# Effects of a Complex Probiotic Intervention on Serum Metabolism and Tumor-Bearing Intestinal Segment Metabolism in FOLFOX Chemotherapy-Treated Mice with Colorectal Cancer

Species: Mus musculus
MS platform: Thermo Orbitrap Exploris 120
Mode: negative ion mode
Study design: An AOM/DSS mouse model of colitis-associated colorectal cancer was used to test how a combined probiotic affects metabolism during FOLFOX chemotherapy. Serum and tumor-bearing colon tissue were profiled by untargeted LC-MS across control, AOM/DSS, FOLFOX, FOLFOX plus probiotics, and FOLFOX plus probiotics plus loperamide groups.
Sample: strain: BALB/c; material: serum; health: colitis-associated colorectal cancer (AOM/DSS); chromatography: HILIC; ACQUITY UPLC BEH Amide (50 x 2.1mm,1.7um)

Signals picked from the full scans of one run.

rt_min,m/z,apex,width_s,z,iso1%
0.93,669.019,1.0e6,4,1,29
0.93,502.028,9.6e5,6,1,18
0.93,533.976,6.8e5,6,1,14
0.93,285.963,4.0e5,7,-,-
0.93,873.065,3.7e5,4,1,34
0.93,121.999,3.6e5,6,-,-
0.93,889.038,2.9e5,4,-,-
0.93,602.979,2.8e5,6,-,-
0.93,618.953,2.5e5,8,-,-
0.93,753.996,2.5e5,4,-,-
0.93,857.092,2.2e5,3,-,-
0.93,930.590,1.8e5,6,-,-
0.93,515.027,1.3e5,5,-,-
0.93,854.945,1.3e5,3,-,-
0.93,375.078,1.3e5,7,-,-
0.93,179.996,1.2e5,25,-,-
0.93,407.006,1.2e5,7,-,-
0.93,631.055,1.2e5,3,-,-
0.93,499.053,1.1e5,6,-,-
0.93,329.010,9.0e4,7,-,-
0.93,312.958,9.0e4,4,-,-
0.93,72.561,8.9e4,3,-,-
0.93,88.040,8.4e4,17,-,-
0.93,1007.688,8.1e4,3,-,-
0.94,297.982,8.4e5,8,-,-
0.94,279.034,8.0e5,9,-,-
0.94,378.083,2.6e5,7,-,-
0.94,254.989,2.1e5,8,-,-
0.94,383.014,2.0e5,7,-,-
0.94,521.032,1.3e5,3,-,-
0.94,331.248,1.2e5,3,-,-
0.94,257.238,1.2e5,11,-,-
0.94,337.075,1.2e5,6,-,-
0.94,296.984,1.1e5,8,-,-
0.94,167.020,9.3e4,5,-,-
0.94,270.963,9.1e4,7,-,-
0.94,174.992,9.0e4,13,-,-
0.94,80.965,8.7e4,11,-,-
0.94,882.546,8.3e4,13,-,-
0.95,281.088,4.6e5,7,-,-
0.95,205.159,2.9e5,23,-,-
0.95,186.987,2.7e5,9,-,-
0.95,424.086,2.6e5,9,-,-
0.95,192.051,2.5e5,4,-,-
0.95,1009.704,2.1e5,7,-,-
0.95,355.019,1.9e5,7,-,-
0.95,164.056,1.9e5,3,-,-
0.95,295.007,1.7e5,9,-,-
0.95,377.195,1.6e5,15,-,-
0.95,171.052,1.4e5,10,-,-
0.95,128.046,1.2e5,8,-,-
0.95,118.992,1.0e5,15,-,-
0.95,281.013,1.0e5,9,-,-
0.95,283.255,9.3e4,11,-,-
0.95,634.926,8.9e4,5,-,-
0.95,858.620,8.4e4,9,-,-
0.95,95.025,6.1e4,9,-,-
0.96,440.059,1.6e5,8,-,-
0.96,194.045,1.4e5,18,-,-
0.96,390.954,1.3e5,7,-,-
0.96,863.562,1.1e5,15,-,-
0.96,109.040,1.1e5,21,-,-
0.96,201.132,8.5e4,15,-,-
0.96,305.247,8.4e4,10,-,-
0.96,186.055,7.6e4,9,-,-
0.96,143.107,7.3e4,11,-,-
0.96,165.040,7.0e4,11,-,-
0.97,846.621,3.8e5,16,-,-
0.97,206.012,2.3e5,27,-,-
0.97,206.048,2.2e5,9,-,-
0.97,467.936,1.1e5,10,-,-
0.97,167.061,6.6e4,7,-,-
0.97,718.536,6.0e4,4,-,-
0.98,137.986,4.8e5,23,-,-
0.98,382.113,4.0e5,12,-,-
0.98,382.959,1.8e5,10,-,-
0.98,366.985,1.7e5,9,-,-
0.98,290.087,1.1e5,3,-,-
0.98,376.184,9.9e4,9,-,-
0.98,173.071,7.8e4,6,-,-
0.98,319.226,7.2e4,9,-,-
0.98,900.591,6.9e4,9,-,-
0.98,155.061,6.1e4,7,-,-
0.99,202.071,6.9e5,6,-,-
0.99,149.027,2.3e5,13,-,-
0.99,265.066,1.4e5,6,-,-
0.99,483.911,1.2e5,9,-,-
0.99,238.048,1.2e5,3,-,-
0.99,541.263,9.5e4,11,-,-
0.99,341.109,8.5e4,3,-,-
0.99,445.206,8.0e4,5,-,-
0.99,458.282,7.3e4,5,-,-
0.99,231.977,6.4e4,6,-,-
1.00,235.973,2.9e5,15,-,-
1.00,480.308,1.6e5,17,-,-
1.00,478.292,1.5e5,12,-,-
1.00,149.944,9.7e4,19,-,-
1.00,353.232,9.7e4,6,-,-
1.00,594.274,8.3e4,6,-,-
1.00,179.038,7.7e4,9,-,-
1.00,962.629,7.5e4,3,-,-
1.00,368.214,6.8e4,6,-,-
1.01,286.068,2.0e5,11,-,-
1.01,125.024,1.7e5,11,-,-
1.01,226.047,8.0e4,6,-,-
1.01,331.190,7.7e4,7,-,-
1.01,751.545,7.4e4,11,-,-
1.01,236.991,6.7e4,7,-,-
1.03,363.217,4.8e5,16,1,28
1.03,143.991,1.6e5,8,-,-
1.03,341.269,1.2e5,8,-,-
1.03,380.086,1.1e5,3,-,-
1.03,227.052,1.1e5,10,-,-
1.03,270.064,9.8e4,5,-,-
1.03,239.059,8.1e4,7,-,-
1.03,397.124,7.4e4,7,-,-
1.03,199.021,6.8e4,5,-,-
1.03,308.116,6.4e4,4,-,-
1.03,151.061,6.2e4,3,-,-
1.04,168.033,5.1e5,7,-,-
1.04,295.102,4.9e5,10,1,12
1.04,267.107,4.7e5,9,-,-
1.04,191.082,2.6e5,5,-,-
1.04,593.271,1.9e5,17,-,-
1.04,310.113,1.4e5,8,-,-
1.04,114.936,1.3e5,9,-,-
1.04,127.051,1.2e5,13,-,-
1.04,245.043,1.1e5,6,-,-
1.04,198.113,1.0e5,20,-,-
1.04,926.609,9.2e4,7,-,-
1.04,153.016,8.8e4,7,-,-
1.04,112.999,8.7e4,11,-,-
1.04,254.062,7.7e4,11,-,-
1.04,189.066,7.2e4,5,-,-
1.04,236.077,7.0e4,6,-,-
1.05,242.069,3.9e5,5,-,-
1.05,201.025,3.4e5,25,-,-
1.05,313.237,3.0e5,10,-,-
1.05,118.059,2.9e5,13,-,-
1.05,476.277,1.8e5,9,-,-
1.05,137.035,1.8e5,5,-,-
1.05,145.050,1.5e5,11,-,-
1.05,234.975,8.7e4,7,-,-
1.06,156.990,1.5e6,12,-,-
1.06,240.035,1.4e6,27,-,-
1.06,162.939,2.1e5,9,-,-
1.06,361.234,1.7e5,7,-,-
1.06,869.671,1.4e5,15,-,-
1.06,892.608,1.1e5,12,-,-
1.06,353.209,1.1e5,9,-,-
1.06,228.159,8.1e4,6,-,-
1.06,182.988,7.2e4,14,-,-
1.06,275.016,7.2e4,3,-,-
1.06,255.239,6.6e4,3,-,-
1.07,146.965,1.2e6,11,-,-
1.07,539.248,2.1e5,6,-,-
1.07,863.624,1.5e5,7,1,55
1.07,253.071,1.5e5,5,-,-
1.07,199.058,1.5e5,9,-,-
1.07,158.988,1.3e5,11,-,-
1.07,195.050,1.2e5,9,-,-
1.07,223.019,1.2e5,8,-,-
1.07,250.967,1.2e5,6,-,-
1.07,365.266,9.4e4,6,-,-
1.07,898.582,9.4e4,5,-,-
1.07,232.924,8.8e4,8,-,-
1.07,914.549,8.7e4,10,-,-
1.07,172.990,7.9e4,7,-,-
1.07,380.173,7.6e4,10,-,-
1.07,324.073,7.2e4,8,-,-
1.07,242.175,7.1e4,5,-,-
1.07,106.041,6.7e4,4,-,-
1.07,255.121,5.7e4,3,-,-
1.08,217.002,1.6e6,27,1,9
1.08,327.092,7.3e5,5,1,14
1.08,99.008,5.9e5,7,-,-
1.08,431.300,4.1e5,5,1,23
1.08,429.284,3.7e5,5,-,-
1.08,555.316,2.7e5,5,1,33
1.08,433.316,2.6e5,5,-,-
1.08,239.076,2.4e5,5,-,-
1.08,191.001,1.5e5,5,-,-
1.08,354.118,1.5e5,7,-,-
1.08,177.022,1.2e5,11,-,-
1.08,259.042,9.7e4,8,-,-
1.08,162.055,9.3e4,11,-,-
1.08,167.034,8.8e4,5,-,-
1.08,377.208,8.6e4,9,-,-
1.08,417.320,8.4e4,12,-,-
1.08,126.019,6.3e4,4,-,-
1.08,778.459,5.9e4,9,-,-
1.09,405.284,5.8e5,5,1,22
1.09,377.268,5.7e5,6,1,24
1.09,527.320,5.1e5,4,1,24
1.09,865.640,3.7e5,7,1,53
1.09,212.040,3.3e5,6,-,-
1.09,511.253,2.7e5,5,-,-
1.09,867.656,2.2e5,5,1,49
1.09,134.047,1.9e5,7,-,-
1.09,163.061,1.9e5,6,-,-
1.09,251.058,1.4e5,4,-,-
1.09,541.336,1.2e5,3,-,-
1.09,339.253,1.2e5,9,-,-
1.09,459.271,9.0e4,3,-,-
1.09,184.051,7.3e4,11,-,-
1.09,337.118,7.1e4,11,-,-
1.09,858.520,5.9e4,6,-,-
1.10,325.064,1.1e6,3,-,-
1.10,331.077,5.4e5,3,-,-
1.10,341.038,2.8e5,3,-,-
1.10,132.946,1.4e5,4,-,-
1.10,223.081,1.3e5,6,-,-
1.10,144.967,1.2e5,3,-,-
1.10,72.017,1.1e5,6,-,-
1.10,453.281,9.2e4,4,-,-
1.10,873.700,9.1e4,9,-,-
1.10,102.027,7.7e4,5,-,-
1.10,116.035,7.7e4,4,-,-
1.10,791.471,7.6e4,10,-,-
1.10,114.019,7.6e4,9,-,-
1.10,870.676,7.1e4,7,-,-
1.12,303.082,1.3e6,3,1,12
1.12,111.019,9.7e5,3,-,-
1.12,487.130,6.4e5,3,-,-
1.12,301.020,4.6e5,3,-,-
1.12,424.196,4.3e5,7,1,24
1.12,116.972,3.8e5,5,-,-
1.12,316.993,2.8e5,3,-,-
1.12,898.540,1.6e5,19,-,-
1.12,186.113,1.5e5,5,-,-
1.12,118.969,1.4e5,3,-,-
1.12,233.154,1.4e5,24,-,-
1.12,554.259,8.1e4,4,-,-
1.12,385.149,7.2e4,7,-,-
1.12,256.057,6.6e4,9,-,-
1.12,891.658,6.5e4,7,-,-
1.12,871.578,6.4e4,3,-,-
1.13,119.946,1.1e6,3,-,-
1.13,605.269,5.3e5,3,1,35
1.13,135.920,3.4e5,4,-,-
1.13,121.944,3.3e5,5,-,-
1.13,209.948,3.1e5,5,-,-
1.13,198.017,3.0e5,6,-,-
1.13,236.092,2.7e5,7,-,-
1.13,367.043,1.8e5,3,-,-
1.13,192.958,1.6e5,4,-,-
1.13,171.888,1.3e5,3,-,-
1.13,160.024,1.3e5,6,-,-
1.13,137.917,1.2e5,4,-,-
1.13,552.308,1.1e5,9,-,-
1.13,286.771,1.0e5,3,-,-
1.13,242.789,9.8e4,3,-,-
1.13,79.957,9.8e4,3,-,-
1.13,224.818,9.5e4,3,-,-
1.13,804.588,9.1e4,12,-,-
1.13,169.833,9.0e4,4,-,-
1.13,722.510,8.5e4,11,-,-
1.13,127.897,8.4e4,5,-,-
1.13,210.016,8.3e4,5,-,-
1.13,318.719,8.2e4,3,-,-
1.13,171.040,7.9e4,6,-,-
1.13,173.885,7.7e4,3,-,-
1.13,299.185,6.9e4,11,-,-
1.14,311.222,1.6e6,9,1,20
1.14,200.056,6.3e5,4,-,-
1.14,183.006,6.0e5,7,-,-
1.14,123.902,4.7e5,9,-,-
1.14,226.996,4.3e5,12,-,-
1.14,405.204,3.9e5,15,1,27
1.14,369.059,3.8e5,3,-,-
1.14,397.177,3.5e5,6,-,-
1.14,796.541,3.2e5,5,1,40
1.14,840.529,2.5e5,5,1,42
1.14,452.277,2.5e5,8,-,-
1.14,110.024,2.3e5,5,-,-
1.14,150.886,2.2e5,3,-,-
1.14,850.486,2.1e5,3,-,-
1.14,229.011,2.1e5,25,-,-
1.14,300.747,2.0e5,3,-,-
1.14,152.883,1.9e5,3,-,-
1.14,852.489,1.8e5,3,-,-
1.14,170.022,1.8e5,33,-,-
1.14,866.462,1.7e5,4,-,-
1.14,168.857,1.7e5,4,-,-
1.14,281.014,1.7e5,7,-,-
1.14,878.514,1.6e5,3,-,-
1.14,302.745,1.6e5,3,-,-
1.14,244.058,1.6e5,3,-,-
1.14,850.650,1.5e5,6,-,-
1.14,899.532,1.5e5,23,-,-
1.14,208.985,1.5e5,9,-,-
1.14,284.774,1.4e5,3,-,-
1.14,166.860,1.4e5,3,-,-
1.14,316.722,1.4e5,3,-,-
1.14,870.621,1.4e5,13,-,-
1.14,226.815,1.3e5,3,-,-
1.14,768.528,1.2e5,5,-,-
1.14,237.123,1.2e5,15,-,-
1.14,880.521,1.2e5,4,-,-
1.14,213.028,1.2e5,7,-,-
1.14,224.021,1.2e5,3,-,-
1.14,182.929,1.1e5,4,-,-
1.14,399.175,1.1e5,3,-,-
1.14,867.609,1.0e5,5,-,-
1.14,202.029,1.0e5,6,-,-
1.14,870.548,9.1e4,13,-,-
1.14,248.972,8.6e4,17,-,-
1.14,200.014,8.1e4,3,-,-
1.14,328.167,5.7e4,3,-,-
1.15,134.894,1.6e6,10,-,-
1.15,820.560,1.4e6,6,1,54
1.15,222.025,9.9e5,5,-,-
1.15,369.227,9.1e5,9,1,26
1.15,199.037,7.6e5,5,-,-
1.15,816.529,5.5e5,7,1,41
1.15,136.891,5.3e5,9,-,-
1.15,231.027,5.2e5,13,-,-
1.15,844.558,4.4e5,5,1,67
1.15,227.043,4.1e5,13,-,-
1.15,818.539,3.4e5,7,-,-
1.15,226.011,3.4e5,10,-,-
1.15,427.261,2.3e5,5,-,-
1.15,125.900,2.3e5,8,-,-
1.15,135.894,2.1e5,11,-,-
1.15,182.834,1.6e5,3,-,-
1.15,737.534,1.5e5,5,-,-
1.15,211.000,1.5e5,7,-,-
1.15,233.024,1.5e5,11,-,-
1.15,213.030,1.5e5,4,-,-
1.15,228.992,1.4e5,9,-,-
1.15,868.460,1.2e5,3,-,-
1.15,894.491,1.1e5,3,-,-
1.15,329.151,1.1e5,5,-,-
1.15,214.029,9.9e4,5,-,-
1.15,371.103,9.4e4,5,-,-
1.15,875.666,9.2e4,6,-,-
1.16,320.064,1.5e6,4,1,11
1.16,307.083,5.7e5,3,-,-
1.16,413.245,3.6e5,7,1,22
1.16,144.869,2.9e5,7,-,-
1.16,112.895,2.8e5,6,-,-
1.16,212.032,2.6e5,15,-,-
1.16,146.866,2.2e5,9,-,-
1.16,201.034,2.2e5,6,-,-
1.16,164.839,1.6e5,10,-,-
1.16,162.842,1.6e5,12,-,-
1.16,243.027,1.2e5,6,-,-
1.16,231.008,1.0e5,3,-,-
1.16,398.103,9.6e4,3,-,-
1.16,868.556,8.9e4,3,-,-
1.16,201.016,8.3e4,3,-,-
1.17,253.018,3.8e5,5,-,-
1.17,257.077,3.0e5,5,-,-
1.17,335.078,2.0e5,4,-,-
1.17,193.038,1.2e5,11,-,-
1.17,229.040,1.2e5,10,-,-
1.17,851.656,8.6e4,5,-,-
1.17,305.008,7.6e4,3,-,-
1.17,217.029,6.7e4,3,-,-
1.18,97.965,1.5e5,9,-,-
1.18,437.157,7.9e4,3,-,-
1.20,621.997,1.3e5,7,-,-
1.20,846.679,1.0e5,3,-,-
1.20,848.013,9.6e4,5,-,-
1.22,308.072,3.6e5,5,-,-
1.22,245.077,3.4e5,6,-,-
1.22,248.979,1.6e5,21,-,-
1.22,839.662,1.5e5,21,-,-
1.22,846.015,1.2e5,6,-,-
1.22,461.989,1.1e5,11,-,-
1.22,951.020,1.0e5,5,-,-
1.22,327.484,9.8e4,3,-,-
1.22,481.987,9.5e4,5,-,-
1.23,838.670,6.3e5,29,-,-
1.23,694.665,6.0e5,30,1,18
1.23,193.978,5.2e5,31,-,-
1.23,197.972,3.4e5,31,-,-
1.23,498.323,3.0e5,10,-,-
1.23,498.989,2.9e5,11,-,-
1.23,500.321,2.5e5,13,-,-
1.23,641.662,2.4e5,30,-,-
1.23,329.481,2.3e5,31,-,-
1.23,835.008,2.2e5,31,3,182
1.23,551.327,2.2e5,9,-,-
1.23,551.992,2.0e5,14,-,-
1.23,301.981,1.9e5,10,-,-
1.23,606.327,1.8e5,30,-,-
1.23,659.995,1.7e5,30,-,-
1.23,834.008,1.7e5,31,-,-
1.23,657.998,1.6e5,19,-,-
1.23,803.999,1.6e5,30,-,-
1.23,409.984,1.6e5,29,-,-
1.23,1026.014,1.6e5,11,-,-
1.23,642.993,1.5e5,21,-,-
1.23,983.004,1.5e5,23,-,-
1.23,463.986,1.4e5,9,-,-
1.23,587.327,1.3e5,11,-,-
1.23,587.993,1.3e5,29,-,-
1.23,979.011,1.3e5,25,-,-
1.23,1024.021,1.2e5,3,-,-
